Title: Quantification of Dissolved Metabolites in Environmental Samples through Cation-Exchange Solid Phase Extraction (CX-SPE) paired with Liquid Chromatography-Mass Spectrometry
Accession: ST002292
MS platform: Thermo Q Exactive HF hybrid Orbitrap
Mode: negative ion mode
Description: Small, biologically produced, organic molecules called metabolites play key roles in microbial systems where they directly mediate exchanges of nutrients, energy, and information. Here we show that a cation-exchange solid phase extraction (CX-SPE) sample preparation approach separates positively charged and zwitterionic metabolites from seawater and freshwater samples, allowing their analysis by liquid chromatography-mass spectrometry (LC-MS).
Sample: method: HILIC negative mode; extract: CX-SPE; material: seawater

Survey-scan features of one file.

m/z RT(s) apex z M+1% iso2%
138.970 893 1.1e7 1 2 4
252.915 893 5.9e5 - - -
79.956 894 1.0e6 - - -
61.995 895 6.1e6 - - -
118.941 895 3.5e6 - - -
62.996 895 4.7e6 - - -
195.927 895 3.2e5 - - -
96.959 896 1.2e8 1 0 5
194.927 896 1.9e7 - - -
196.923 896 1.6e6 - - -
97.958 896 9.3e5 - - -
216.909 897 1.7e6 - - -
61.987 897 1.4e6 - - -
61.001 897 6.4e5 - - -
65.013 897 4.7e5 - - -
174.937 898 1.6e6 - - -
252.915 900 1.0e6 - - -
270.926 901 3.7e5 - - -
158.934 906 3.9e5 - - -
61.987 907 1.6e6 - - -
216.981 909 5.1e5 - - -
172.957 911 1.1e6 - - -
154.947 913 4.6e5 - - -
96.976 921 4.0e5 - - -
100.985 923 5.5e5 - - -
61.987 927 1.4e6 - - -
122.967 932 3.1e5 - - -
61.987 935 1.4e6 - - -
100.985 945 5.7e5 - - -
61.987 956 2.1e6 - - -
118.941 956 4.3e5 - - -
162.893 958 4.1e5 - - -
91.029 968 6.7e5 - - -
61.987 969 1.3e6 - - -
135.944 973 6.5e5 - - -
194.906 975 1.1e6 - - -
116.928 977 2.2e6 - - -
135.944 979 6.5e5 - - -
61.987 981 1.3e6 - - -
61.001 989 4.0e5 - - -
91.029 993 6.4e5 - - -
96.976 994 3.6e5 - - -
61.987 997 1.4e6 - - -
80.964 1001 6.0e5 - - -
135.944 1001 6.0e5 1 5 -
61.987 1006 1.7e6 - - -
91.029 1009 7.1e5 - - -
122.035 1009 3.2e5 - - -
100.985 1019 6.1e5 - - -
61.987 1022 1.3e6 - - -
122.035 1022 3.1e5 - - -
96.976 1024 3.3e5 - - -
122.967 1028 3.5e5 - - -
91.029 1044 8.4e5 - - -
122.035 1044 4.6e5 - - -
80.964 1045 6.0e5 - - -
61.987 1047 1.3e6 - - -
91.029 1053 7.3e5 - - -
61.987 1054 1.1e6 - - -
96.976 1069 3.5e5 - - -
100.985 1073 6.4e5 - - -
118.941 1073 3.4e5 - - -
61.987 1074 5.6e6 - - -
146.965 1074 4.2e5 - - -
122.035 1077 3.9e5 - - -
122.035 1081 3.4e5 1 5 -
118.941 1096 3.2e5 1 9 -
100.985 1099 6.1e5 - - -
61.987 1100 1.3e6 - - -
134.035 1101 4.7e5 - - -
122.035 1101 4.3e5 - - -
100.985 1108 6.3e5 - - -
61.987 1110 1.5e6 - - -
122.035 1115 5.2e5 - - -
105.045 1115 4.8e5 - - -
100.985 1123 6.3e5 - - -
122.035 1133 5.4e5 - - -
81.045 1133 5.1e5 - - -
61.987 1143 1.3e6 - - -
80.964 1143 6.1e5 - - -
100.985 1143 5.9e5 - - -
132.056 1146 1.2e6 - - -
122.035 1146 6.4e5 - - -
82.029 1146 4.7e5 - - -
159.067 1146 4.0e5 - - -
100.985 1152 6.2e5 - - -
95.979 1152 5.1e5 - - -
61.987 1154 1.3e6 - - -
86.024 1161 3.5e5 - - -
122.035 1174 6.8e5 - - -
100.985 1174 6.2e5 - - -
105.045 1174 5.7e5 - - -
61.987 1175 1.4e6 - - -
61.987 1178 1.4e6 - - -
100.985 1180 6.2e5 - - -
61.987 1191 1.3e6 - - -
122.035 1192 6.9e5 - - -
100.985 1195 6.6e5 - - -
61.987 1202 1.2e6 - - -
118.040 1216 5.3e5 1 7 -
